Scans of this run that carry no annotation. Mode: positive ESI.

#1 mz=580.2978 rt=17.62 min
| m/z | rel. int. |
|---|---|
| 101.0547 | 100 |
| 273.1305 | 41 |
| 291.1408 | 38 |
| 359.1811 | 55 |
| 360.1900 | 32 |
| 373.1862 | 78 |
| 391.1847 | 62 |
| 444.3321 | 46 |
| 459.2226 | 39 |
| 477.2251 | 80 |

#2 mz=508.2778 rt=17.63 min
| m/z | rel. int. |
|---|---|
| 101.0573 | 100 |
| 269.1290 | 15 |
| 287.1488 | 78 |
| 291.1486 | 9 |
| 305.1531 | 16 |
| 373.1921 | 18 |
| 391.1896 | 22 |
| 493.2691 | 10 |
| 506.1402 | 20 |
| 506.3687 | 15 |

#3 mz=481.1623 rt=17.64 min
| m/z | rel. int. |
|---|---|
| 105.0723 | 34 |
| 299.1295 | 28 |
| 340.1086 | 92 |
| 370.2000 | 41 |
| 415.1752 | 58 |
| 416.1584 | 57 |
| 418.1479 | 33 |
| 463.1581 | 100 |
| 479.1565 | 40 |
| 479.3102 | 39 |

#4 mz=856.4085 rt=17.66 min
| m/z | rel. int. |
|---|---|
| 110.0985 | 13 |
| 301.1367 | 10 |
| 316.1619 | 10 |
| 407.2850 | 10 |
| 585.3704 | 14 |
| 647.3408 | 10 |
| 792.4068 | 23 |
| 793.4077 | 100 |
| 794.4086 | 49 |
| 856.4027 | 24 |

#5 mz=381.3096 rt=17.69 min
| m/z | rel. int. |
|---|---|
| 98.0912 | 11 |
| 119.0916 | 8 |
| 169.0725 | 4 |
| 298.0697 | 5 |
| 329.2671 | 5 |
| 333.2406 | 4 |
| 344.2305 | 4 |
| 362.2349 | 6 |
| 379.3163 | 100 |
| 381.3103 | 83 |

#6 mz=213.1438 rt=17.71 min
| m/z | rel. int. |
|---|---|
| 91.0494 | 6 |
| 94.0607 | 14 |
| 95.0573 | 11 |
| 107.0611 | 12 |
| 115.0497 | 22 |
| 120.0675 | 7 |
| 121.0752 | 91 |
| 122.0819 | 100 |
| 123.0870 | 10 |
| 213.1419 | 8 |

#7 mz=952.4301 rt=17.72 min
| m/z | rel. int. |
|---|---|
| 327.1709 | 100 |
| 328.1693 | 78 |
| 366.1678 | 32 |
| 367.1816 | 25 |
| 430.2063 | 29 |
| 533.2644 | 25 |
| 540.1204 | 27 |
| 543.2236 | 21 |
| 888.4225 | 24 |
| 889.4528 | 33 |

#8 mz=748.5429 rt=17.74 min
| m/z | rel. int. |
|---|---|
| 107.0034 | 15 |
| 365.2357 | 11 |
| 366.1562 | 13 |
| 380.1706 | 10 |
| 423.2826 | 16 |
| 731.5093 | 100 |
| 732.5012 | 46 |
| 733.5181 | 12 |
| 745.4294 | 10 |
| 748.5353 | 85 |

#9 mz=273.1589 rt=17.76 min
| m/z | rel. int. |
|---|---|
| 91.0552 | 5 |
| 105.0705 | 4 |
| 107.0589 | 4 |
| 115.0474 | 5 |
| 120.0697 | 9 |
| 135.0877 | 9 |
| 257.1265 | 4 |
| 258.1397 | 6 |
| 271.0436 | 4 |
| 273.1628 | 100 |

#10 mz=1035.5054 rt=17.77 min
| m/z | rel. int. |
|---|---|
| 110.0932 | 16 |
| 300.1227 | 19 |
| 400.2202 | 42 |
| 401.2301 | 20 |
| 408.2094 | 15 |
| 426.2416 | 100 |
| 427.2395 | 19 |
| 971.5024 | 25 |
| 972.5003 | 29 |
| 1035.5015 | 70 |

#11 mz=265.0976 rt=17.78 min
| m/z | rel. int. |
|---|---|
| 91.0466 | 5 |
| 95.0535 | 6 |
| 105.0388 | 4 |
| 115.0543 | 12 |
| 131.0690 | 5 |
| 135.0880 | 5 |
| 193.0671 | 5 |
| 250.0758 | 4 |
| 263.0948 | 6 |
| 265.0978 | 100 |

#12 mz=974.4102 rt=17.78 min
| m/z | rel. int. |
|---|---|
| 291.1917 | 23 |
| 390.1722 | 37 |
| 420.1688 | 52 |
| 434.1575 | 100 |
| 435.1590 | 51 |
| 541.3978 | 26 |
| 564.2169 | 30 |
| 702.3569 | 45 |
| 703.3630 | 48 |
| 974.4034 | 97 |

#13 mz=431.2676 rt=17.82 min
| m/z | rel. int. |
|---|---|
| 105.0641 | 14 |
| 120.0700 | 3 |
| 130.0591 | 5 |
| 147.0936 | 23 |
| 148.0941 | 4 |
| 285.1818 | 6 |
| 377.2737 | 4 |
| 415.2798 | 4 |
| 429.3338 | 9 |
| 431.2674 | 100 |

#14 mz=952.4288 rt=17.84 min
| m/z | rel. int. |
|---|---|
| 288.1210 | 100 |
| 301.1437 | 36 |
| 327.1616 | 55 |
| 328.1966 | 35 |
| 343.1674 | 52 |
| 345.1858 | 38 |
| 541.3954 | 42 |
| 889.4501 | 32 |
| 890.4318 | 64 |
| 891.4254 | 32 |

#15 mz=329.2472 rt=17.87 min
| m/z | rel. int. |
|---|---|
| 91.0480 | 19 |
| 105.0660 | 35 |
| 107.0915 | 21 |
| 121.1069 | 20 |
| 129.0644 | 22 |
| 147.1203 | 20 |
| 255.1944 | 31 |
| 283.2303 | 29 |
| 327.1209 | 21 |
| 329.2444 | 100 |

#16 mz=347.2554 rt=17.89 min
| m/z | rel. int. |
|---|---|
| 91.0499 | 93 |
| 103.0567 | 78 |
| 105.0715 | 82 |
| 117.0601 | 79 |
| 121.0961 | 46 |
| 143.0762 | 40 |
| 237.1936 | 43 |
| 270.1599 | 44 |
| 329.2555 | 100 |
| 332.1275 | 43 |

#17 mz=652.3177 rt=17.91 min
| m/z | rel. int. |
|---|---|
| 277.1310 | 20 |
| 341.1535 | 32 |
| 345.1539 | 65 |
| 359.1687 | 100 |
| 363.1610 | 30 |
| 445.2129 | 60 |
| 463.2120 | 32 |
| 531.2555 | 28 |
| 549.2526 | 42 |
| 635.2753 | 21 |

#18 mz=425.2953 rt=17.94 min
| m/z | rel. int. |
|---|---|
| 105.0697 | 8 |
| 107.0859 | 8 |
| 109.0995 | 6 |
| 255.2079 | 6 |
| 283.2368 | 5 |
| 301.2453 | 4 |
| 311.2354 | 11 |
| 312.2416 | 6 |
| 329.2456 | 100 |
| 330.2497 | 24 |

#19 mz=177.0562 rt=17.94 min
| m/z | rel. int. |
|---|---|
| 105.0666 | 100 |
| 106.8979 | 9 |
| 107.1141 | 36 |
| 121.1016 | 21 |
| 124.9679 | 45 |
| 132.9281 | 15 |

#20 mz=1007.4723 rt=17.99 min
| m/z | rel. int. |
|---|---|
| 156.0176 | 18 |
| 372.1950 | 70 |
| 398.1993 | 100 |
| 399.2128 | 43 |
| 408.2221 | 31 |
| 483.2057 | 24 |
| 797.3952 | 17 |
| 943.4778 | 33 |
| 944.4615 | 36 |
| 1007.4789 | 83 |

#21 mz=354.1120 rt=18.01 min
| m/z | rel. int. |
|---|---|
| 127.0520 | 1 |
| 154.0672 | 6 |
| 268.1141 | 1 |
| 275.2161 | 2 |
| 291.2133 | 2 |
| 301.2094 | 2 |
| 321.2433 | 1 |
| 324.1017 | 2 |
| 337.1010 | 2 |
| 354.1115 | 100 |

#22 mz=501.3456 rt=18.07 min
| m/z | rel. int. |
|---|---|
| 91.0522 | 2 |
| 95.0892 | 2 |
| 107.0828 | 4 |
| 119.0880 | 2 |
| 136.0730 | 2 |
| 355.1289 | 2 |
| 356.1409 | 9 |
| 357.1403 | 6 |
| 499.2058 | 10 |
| 501.3457 | 100 |

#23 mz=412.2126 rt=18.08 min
| m/z | rel. int. |
|---|---|
| 95.0451 | 72 |
| 103.0520 | 16 |
| 111.0435 | 13 |
| 116.0614 | 12 |
| 117.0646 | 21 |
| 141.0711 | 100 |
| 142.0758 | 12 |
| 143.0775 | 14 |
| 155.0853 | 29 |
| 181.0913 | 13 |

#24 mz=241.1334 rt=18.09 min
| m/z | rel. int. |
|---|---|
| 105.0625 | 48 |
| 115.0551 | 96 |
| 116.0948 | 46 |
| 128.0612 | 51 |
| 140.0501 | 44 |
| 142.0719 | 91 |
| 153.0610 | 54 |
| 155.0961 | 54 |
| 156.0955 | 40 |
| 165.0770 | 100 |

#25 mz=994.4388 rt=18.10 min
| m/z | rel. int. |
|---|---|
| 110.0977 | 31 |
| 301.1464 | 36 |
| 327.1696 | 78 |
| 328.1742 | 45 |
| 386.1682 | 20 |
| 474.1642 | 16 |
| 930.4407 | 30 |
| 931.4355 | 44 |
| 932.4331 | 25 |
| 994.4390 | 100 |

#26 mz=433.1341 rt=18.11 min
| m/z | rel. int. |
|---|---|
| 105.0666 | 31 |
| 117.0654 | 52 |
| 131.0841 | 23 |
| 266.1154 | 100 |
| 355.2347 | 24 |
| 368.1681 | 41 |
| 398.1871 | 36 |
| 400.2132 | 34 |
| 405.1015 | 24 |
| 431.2323 | 44 |

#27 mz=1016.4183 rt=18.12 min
| m/z | rel. int. |
|---|---|
| 333.2089 | 24 |
| 390.1773 | 16 |
| 400.1658 | 23 |
| 412.2029 | 18 |
| 434.1458 | 45 |
| 540.1664 | 16 |
| 627.2192 | 20 |
| 744.3761 | 20 |
| 745.3742 | 27 |
| 1016.4199 | 100 |

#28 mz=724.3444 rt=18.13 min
| m/z | rel. int. |
|---|---|
| 327.1455 | 23 |
| 345.1519 | 100 |
| 363.1644 | 27 |
| 417.1535 | 20 |
| 431.1848 | 58 |
| 432.2079 | 16 |
| 449.1960 | 25 |
| 517.2273 | 26 |
| 535.2312 | 25 |
| 603.2629 | 26 |

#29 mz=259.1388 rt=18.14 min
| m/z | rel. int. |
|---|---|
| 91.0510 | 22 |
| 95.0528 | 38 |
| 96.0832 | 28 |
| 114.9574 | 13 |
| 115.0499 | 100 |
| 116.0613 | 19 |
| 117.0687 | 14 |
| 129.0640 | 19 |
| 141.0682 | 23 |
| 165.0823 | 26 |

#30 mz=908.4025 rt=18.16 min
| m/z | rel. int. |
|---|---|
| 97.0710 | 21 |
| 301.1566 | 46 |
| 302.1513 | 32 |
| 327.1753 | 92 |
| 328.1744 | 39 |
| 352.1617 | 23 |
| 366.1836 | 21 |
| 845.3981 | 100 |
| 846.3862 | 68 |
| 847.4136 | 43 |

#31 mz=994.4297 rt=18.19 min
| m/z | rel. int. |
|---|---|
| 301.1574 | 21 |
| 327.1740 | 42 |
| 328.1721 | 23 |
| 359.1786 | 25 |
| 366.1769 | 21 |
| 385.1748 | 23 |
| 386.1729 | 24 |
| 931.4297 | 50 |
| 932.4362 | 21 |
| 994.4418 | 100 |

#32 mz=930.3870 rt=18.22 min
| m/z | rel. int. |
|---|---|
| 319.6958 | 64 |
| 426.2338 | 55 |
| 444.2392 | 54 |
| 483.2239 | 100 |
| 488.1927 | 49 |
| 506.2282 | 50 |
| 511.2772 | 59 |
| 540.1935 | 60 |
| 621.1769 | 51 |
| 659.3250 | 73 |

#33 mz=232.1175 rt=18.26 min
| m/z | rel. int. |
|---|---|
| 89.0340 | 25 |
| 102.0416 | 30 |
| 103.0479 | 68 |
| 115.0560 | 28 |
| 127.0600 | 51 |
| 128.0639 | 100 |
| 129.0452 | 49 |
| 130.0697 | 29 |
| 145.0744 | 27 |
| 200.0924 | 26 |

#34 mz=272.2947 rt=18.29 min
| m/z | rel. int. |
|---|---|
| 103.0474 | 7 |
| 105.0707 | 4 |
| 108.0954 | 5 |
| 119.0810 | 6 |
| 131.0851 | 6 |
| 149.1363 | 6 |
| 255.1093 | 5 |
| 270.0398 | 5 |
| 270.3039 | 7 |
| 272.2945 | 100 |

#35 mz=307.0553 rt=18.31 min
| m/z | rel. int. |
|---|---|
| 95.0055 | 7 |
| 115.0558 | 14 |
| 121.0479 | 7 |
| 129.0344 | 7 |
| 130.0399 | 15 |
| 211.0338 | 7 |
| 229.0325 | 7 |
| 246.1127 | 7 |
| 289.2238 | 28 |
| 307.0575 | 100 |

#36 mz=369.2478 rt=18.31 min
| m/z | rel. int. |
|---|---|
| 105.0694 | 29 |
| 117.0684 | 100 |
| 145.1340 | 48 |
| 281.1735 | 22 |
| 310.2110 | 22 |
| 328.2431 | 32 |
| 329.0275 | 42 |
| 351.2401 | 41 |
| 353.2720 | 24 |
| 367.2456 | 35 |

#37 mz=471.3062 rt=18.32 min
| m/z | rel. int. |
|---|---|
| 107.0533 | 15 |
| 109.0642 | 18 |
| 119.0851 | 11 |
| 137.0946 | 8 |
| 280.1254 | 8 |
| 373.1415 | 8 |
| 374.1936 | 8 |
| 437.3280 | 12 |
| 469.3087 | 21 |
| 471.3121 | 100 |

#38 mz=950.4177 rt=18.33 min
| m/z | rel. int. |
|---|---|
| 288.1282 | 69 |
| 301.1650 | 21 |
| 327.1650 | 56 |
| 343.1614 | 30 |
| 345.1794 | 33 |
| 366.1814 | 30 |
| 368.2029 | 25 |
| 422.2544 | 22 |
| 460.3096 | 37 |
| 890.4453 | 100 |

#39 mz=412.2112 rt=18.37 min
| m/z | rel. int. |
|---|---|
| 95.0464 | 51 |
| 115.0550 | 16 |
| 117.0672 | 21 |
| 129.0659 | 18 |
| 141.0715 | 100 |
| 142.0730 | 17 |
| 155.0823 | 20 |
| 165.0726 | 11 |
| 181.1030 | 18 |
| 241.1148 | 13 |

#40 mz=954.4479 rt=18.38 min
| m/z | rel. int. |
|---|---|
| 288.1274 | 66 |
| 301.1458 | 42 |
| 344.1686 | 63 |
| 460.3381 | 37 |
| 561.3187 | 72 |
| 562.2413 | 78 |
| 563.2717 | 100 |
| 564.2498 | 40 |
| 891.4423 | 79 |
| 892.4325 | 49 |

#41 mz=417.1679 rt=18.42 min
| m/z | rel. int. |
|---|---|
| 263.0930 | 6 |
| 281.1158 | 100 |
| 282.1052 | 7 |
| 302.0994 | 33 |
| 308.0341 | 9 |
| 329.1640 | 7 |
| 383.2325 | 8 |
| 386.1711 | 7 |
| 398.3127 | 7 |
| 415.3373 | 27 |

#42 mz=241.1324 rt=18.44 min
| m/z | rel. int. |
|---|---|
| 94.0562 | 18 |
| 103.0496 | 29 |
| 115.0543 | 100 |
| 127.0716 | 19 |
| 128.0615 | 27 |
| 129.0560 | 51 |
| 141.0763 | 24 |
| 152.0559 | 18 |
| 153.0922 | 20 |
| 165.0755 | 32 |

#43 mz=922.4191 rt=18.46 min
| m/z | rel. int. |
|---|---|
| 274.1541 | 56 |
| 281.1097 | 58 |
| 297.1592 | 100 |
| 298.1703 | 56 |
| 341.2999 | 49 |
| 393.1040 | 55 |
| 470.1982 | 47 |
| 529.2600 | 56 |
| 564.4254 | 56 |
| 860.4090 | 81 |

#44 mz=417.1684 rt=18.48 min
| m/z | rel. int. |
|---|---|
| 98.0948 | 8 |
| 263.1080 | 8 |
| 281.1187 | 23 |
| 302.0997 | 23 |
| 303.1007 | 9 |
| 379.3182 | 7 |
| 381.2828 | 6 |
| 414.3394 | 9 |
| 415.2030 | 11 |
| 415.3352 | 100 |

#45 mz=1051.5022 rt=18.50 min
| m/z | rel. int. |
|---|---|
| 110.0974 | 10 |
| 416.2155 | 45 |
| 440.2465 | 10 |
| 442.2299 | 95 |
| 443.2320 | 11 |
| 481.2314 | 13 |
| 486.2116 | 11 |
| 823.4238 | 13 |
| 987.5098 | 24 |
| 1051.4974 | 100 |

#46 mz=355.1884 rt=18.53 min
| m/z | rel. int. |
|---|---|
| 91.0528 | 65 |
| 97.9911 | 50 |
| 131.0464 | 48 |
| 278.1829 | 50 |
| 279.1119 | 50 |
| 301.2073 | 59 |
| 319.2241 | 100 |
| 320.0756 | 53 |
| 339.1361 | 95 |
| 340.1827 | 52 |

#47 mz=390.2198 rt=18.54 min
| m/z | rel. int. |
|---|---|
| 107.0485 | 24 |
| 108.0563 | 12 |
| 135.0419 | 8 |
| 151.0736 | 32 |
| 324.1692 | 6 |
| 340.1661 | 79 |
| 341.1670 | 23 |
| 355.1897 | 100 |
| 356.1931 | 23 |
| 370.3274 | 13 |

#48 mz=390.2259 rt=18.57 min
| m/z | rel. int. |
|---|---|
| 107.0487 | 28 |
| 108.0551 | 16 |
| 136.0513 | 6 |
| 151.0760 | 48 |
| 323.1619 | 8 |
| 340.1675 | 74 |
| 341.1656 | 26 |
| 355.1886 | 100 |
| 356.1912 | 16 |
| 370.3385 | 9 |

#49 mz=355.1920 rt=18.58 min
| m/z | rel. int. |
|---|---|
| 105.0672 | 100 |
| 113.1039 | 35 |
| 130.0608 | 36 |
| 151.0851 | 37 |
| 276.1683 | 35 |
| 280.0766 | 43 |
| 294.1210 | 46 |
| 301.2219 | 52 |
| 303.2540 | 37 |
| 353.2343 | 69 |

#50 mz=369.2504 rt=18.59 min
| m/z | rel. int. |
|---|---|
| 105.0664 | 23 |
| 115.0515 | 70 |
| 117.0695 | 100 |
| 119.0822 | 26 |
| 128.1068 | 76 |
| 129.0651 | 29 |
| 310.2229 | 27 |
| 311.2285 | 23 |
| 327.2440 | 34 |
| 333.2084 | 26 |

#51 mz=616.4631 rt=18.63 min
| m/z | rel. int. |
|---|---|
| 117.0839 | 59 |
| 326.1376 | 23 |
| 349.2484 | 29 |
| 353.1440 | 25 |
| 585.3187 | 33 |
| 598.2813 | 23 |
| 599.4404 | 66 |
| 614.2403 | 53 |
| 614.3710 | 46 |
| 616.4669 | 100 |

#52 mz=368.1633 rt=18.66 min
| m/z | rel. int. |
|---|---|
| 91.0531 | 12 |
| 154.0648 | 9 |
| 181.0783 | 7 |
| 255.0686 | 16 |
| 271.0640 | 7 |
| 322.1525 | 100 |
| 323.1506 | 31 |
| 331.1545 | 8 |
| 335.1898 | 8 |
| 366.1873 | 9 |

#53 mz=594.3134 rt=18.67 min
| m/z | rel. int. |
|---|---|
| 95.0781 | 17 |
| 101.0582 | 100 |
| 273.1306 | 21 |
| 287.1488 | 31 |
| 305.1540 | 18 |
| 353.1172 | 16 |
| 373.1842 | 52 |
| 387.1965 | 21 |
| 391.2075 | 23 |
| 405.2210 | 21 |

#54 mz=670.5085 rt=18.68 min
| m/z | rel. int. |
|---|---|
| 118.0883 | 4 |
| 154.0907 | 7 |
| 272.2987 | 7 |
| 483.3595 | 3 |
| 500.4003 | 13 |
| 501.4078 | 4 |
| 507.3160 | 3 |
| 668.2320 | 3 |
| 668.4469 | 3 |
| 670.5096 | 100 |

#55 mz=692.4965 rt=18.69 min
| m/z | rel. int. |
|---|---|
| 266.1422 | 4 |
| 354.3685 | 3 |
| 357.2086 | 4 |
| 359.1596 | 2 |
| 393.2235 | 4 |
| 431.1538 | 2 |
| 436.2556 | 9 |
| 676.4602 | 3 |
| 690.3370 | 5 |
| 692.4899 | 100 |

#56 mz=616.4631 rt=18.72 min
| m/z | rel. int. |
|---|---|
| 117.0897 | 49 |
| 291.2168 | 75 |
| 321.0684 | 14 |
| 367.2089 | 15 |
| 390.1429 | 41 |
| 596.4260 | 11 |
| 599.4217 | 73 |
| 600.4210 | 33 |
| 614.2568 | 11 |
| 616.4553 | 100 |

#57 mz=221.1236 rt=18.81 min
| m/z | rel. int. |
|---|---|
| 102.0402 | 22 |
| 103.0648 | 19 |
| 105.0671 | 20 |
| 107.0494 | 21 |
| 115.0549 | 100 |
| 117.0725 | 25 |
| 128.0553 | 41 |
| 129.0688 | 50 |
| 131.0465 | 19 |
| 155.0626 | 22 |

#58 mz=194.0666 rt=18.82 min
| m/z | rel. int. |
|---|---|
| 91.0488 | 100 |
| 97.0043 | 24 |
| 105.0685 | 26 |
| 106.0619 | 25 |
| 107.0755 | 46 |
| 109.0011 | 26 |
| 118.0588 | 24 |
| 123.0216 | 39 |
| 133.0940 | 26 |
| 135.0675 | 24 |

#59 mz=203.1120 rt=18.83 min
| m/z | rel. int. |
|---|---|
| 91.0539 | 31 |
| 92.0539 | 32 |
| 115.0453 | 100 |
| 117.0526 | 24 |
| 125.9647 | 24 |
| 126.0505 | 25 |
| 128.0650 | 29 |
| 130.0841 | 32 |
| 142.0496 | 33 |

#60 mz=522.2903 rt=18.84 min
| m/z | rel. int. |
|---|---|
| 101.0562 | 100 |
| 270.0708 | 36 |
| 287.1591 | 33 |
| 288.0877 | 38 |
| 289.0901 | 12 |
| 301.1633 | 13 |
| 305.1638 | 30 |
| 342.0925 | 13 |
| 519.3560 | 14 |
| 520.1868 | 35 |

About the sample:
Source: Bacteria (unidentified marine isolate)
Instrument: micrOTOF-Q II
Study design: Marine bacteria isolates were grown in A1 liquid medium and extracted with ethyl acetate for molecular networking. Isolates are annotated with insecticidal and cytotoxic activity and origin.
Medium: A1 liquid medium
Material: bacterial culture extract
Insecticidal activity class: C
Method: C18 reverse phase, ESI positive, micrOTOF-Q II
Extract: ethyl acetate
Study: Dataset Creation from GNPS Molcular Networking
